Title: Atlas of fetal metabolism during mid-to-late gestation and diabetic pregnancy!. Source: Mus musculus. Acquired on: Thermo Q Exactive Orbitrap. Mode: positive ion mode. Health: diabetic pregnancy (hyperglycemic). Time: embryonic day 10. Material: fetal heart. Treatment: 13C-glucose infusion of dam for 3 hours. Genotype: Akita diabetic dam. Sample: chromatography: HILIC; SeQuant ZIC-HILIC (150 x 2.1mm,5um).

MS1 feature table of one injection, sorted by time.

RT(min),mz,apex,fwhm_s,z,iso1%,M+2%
4.78,334.2224,1.7e4,22,-,-,-
4.78,225.1099,1.4e4,19,-,-,-
4.83,146.0813,2.5e5,35,1,9,-
4.83,132.0870,1.6e5,13,1,11,-
4.83,204.0477,1.5e5,25,-,-,-
4.83,174.0763,1.5e5,41,-,-,-
4.83,132.0625,1.4e5,35,-,-,-
4.83,190.0825,1.1e5,22,-,-,-
4.83,128.0710,6.5e4,38,-,-,-
4.83,535.2437,6.1e4,32,1,29,-
4.83,107.9673,5.6e4,36,-,-,-
4.83,319.0546,5.4e4,36,-,-,-
4.83,216.0867,5.3e4,35,-,-,-
4.83,289.1183,3.8e4,44,-,-,-
4.83,747.2705,3.2e4,38,1,54,-
4.83,133.1337,2.5e4,22,-,-,-
4.83,133.0796,2.2e4,163,-,-,-
4.83,186.1491,1.5e4,31,-,-,-
4.88,118.0923,1.8e5,32,-,-,-
4.88,118.1196,1.7e5,32,1,12,-
4.88,204.0952,6.2e4,39,-,-,-
4.88,248.1913,5.6e4,36,-,-,-
4.88,248.1045,5.3e4,26,-,-,-
4.88,676.2086,5.3e4,42,-,-,-
4.88,248.1361,5.2e4,32,-,-,-
4.88,161.0922,3.3e4,39,-,-,-
4.88,132.0903,3.2e4,22,-,-,-
4.88,111.0445,2.9e4,32,-,-,-
4.88,190.0613,2.6e4,16,-,-,-
4.88,320.1816,2.4e4,19,-,-,-
4.88,186.1240,2.2e4,100,-,-,-
4.88,274.1761,1.9e4,83,-,-,-
4.88,248.2020,1.8e4,19,-,-,-
4.88,413.1413,1.7e4,22,-,-,-
4.88,252.0487,1.6e4,102,-,-,-
4.88,257.0535,1.6e4,25,-,-,-
4.88,122.0603,1.6e4,52,-,-,-
4.93,118.1038,2.3e5,26,-,-,-
4.93,164.0919,2.3e5,51,-,-,-
4.93,118.0687,2.0e5,26,-,-,-
4.93,269.0881,1.9e5,35,1,15,-
4.93,132.0855,1.8e5,38,-,-,-
4.93,118.0773,1.5e5,29,-,-,-
4.93,118.0508,1.3e5,16,-,-,-
4.93,150.0377,1.2e5,19,-,-,-
4.93,118.0756,1.2e5,29,-,-,-
4.93,118.0794,1.1e5,29,-,-,-
4.93,150.0776,1.0e5,19,-,-,-
4.93,212.0595,8.5e4,45,-,-,-
4.93,127.0731,8.3e4,29,-,-,-
4.93,150.0518,7.7e4,13,-,-,-
4.93,235.1653,6.1e4,19,-,-,-
4.93,204.0996,5.4e4,34,-,-,-
4.93,445.1651,4.8e4,86,-,-,-
4.93,102.0555,4.7e4,51,-,-,-
4.93,174.1491,4.0e4,35,-,-,-
4.93,280.1390,3.7e4,32,-,-,-
4.93,184.0641,3.5e4,29,-,-,-
4.93,249.1465,3.5e4,29,-,-,-
4.93,400.1830,2.6e4,19,-,-,-
4.93,184.0607,2.5e4,54,-,-,-
4.93,226.1188,2.3e4,70,-,-,-
4.93,228.0360,2.3e4,16,-,-,-
4.93,418.1389,2.2e4,19,-,-,-
4.93,141.1136,2.1e4,153,-,-,-
4.93,221.1042,2.0e4,26,-,-,-
4.93,282.2219,1.9e4,32,-,-,-
4.93,177.0862,1.8e4,32,-,-,-
4.93,203.1280,1.7e4,13,-,-,-
4.93,322.1610,1.4e4,35,-,-,-
4.93,174.1281,1.4e4,26,-,-,-
4.98,118.0807,1.8e5,26,-,-,-
4.98,104.0534,1.4e5,29,-,-,-
4.98,176.1284,1.3e5,36,-,-,-
4.98,193.0950,1.2e5,89,-,-,-
4.98,248.1628,5.5e4,19,-,-,-
4.98,248.1083,5.2e4,19,-,-,-
4.98,220.1545,4.8e4,39,-,-,-
4.98,135.0278,4.3e4,29,-,-,-
4.98,187.0717,2.4e4,83,-,-,-
4.98,495.1880,2.1e4,39,-,-,-
4.98,178.0356,1.9e4,96,-,-,-
4.98,452.3216,1.7e4,29,-,-,-
5.04,189.0872,2.6e5,32,1,10,-
5.04,154.0724,1.7e5,36,-,-,-
5.04,361.1462,1.7e5,32,-,-,-
5.04,118.0953,1.4e5,29,-,-,-
5.04,150.0096,1.0e5,29,-,-,-
5.04,118.0935,9.7e4,32,-,-,-
5.04,392.1484,7.7e4,39,1,25,-
5.04,151.0581,7.5e4,29,-,-,-
5.04,218.1026,5.9e4,36,-,-,-
5.04,248.1611,4.8e4,35,-,-,-
5.04,248.0470,4.4e4,16,-,-,-
5.04,388.1899,2.9e4,26,-,-,-
5.04,191.1029,2.9e4,32,-,-,-
5.04,159.0766,2.8e4,71,-,-,-
5.04,248.1131,2.6e4,58,-,-,-
5.04,401.2477,2.5e4,49,-,-,-
5.04,134.0767,2.3e4,20,-,-,-
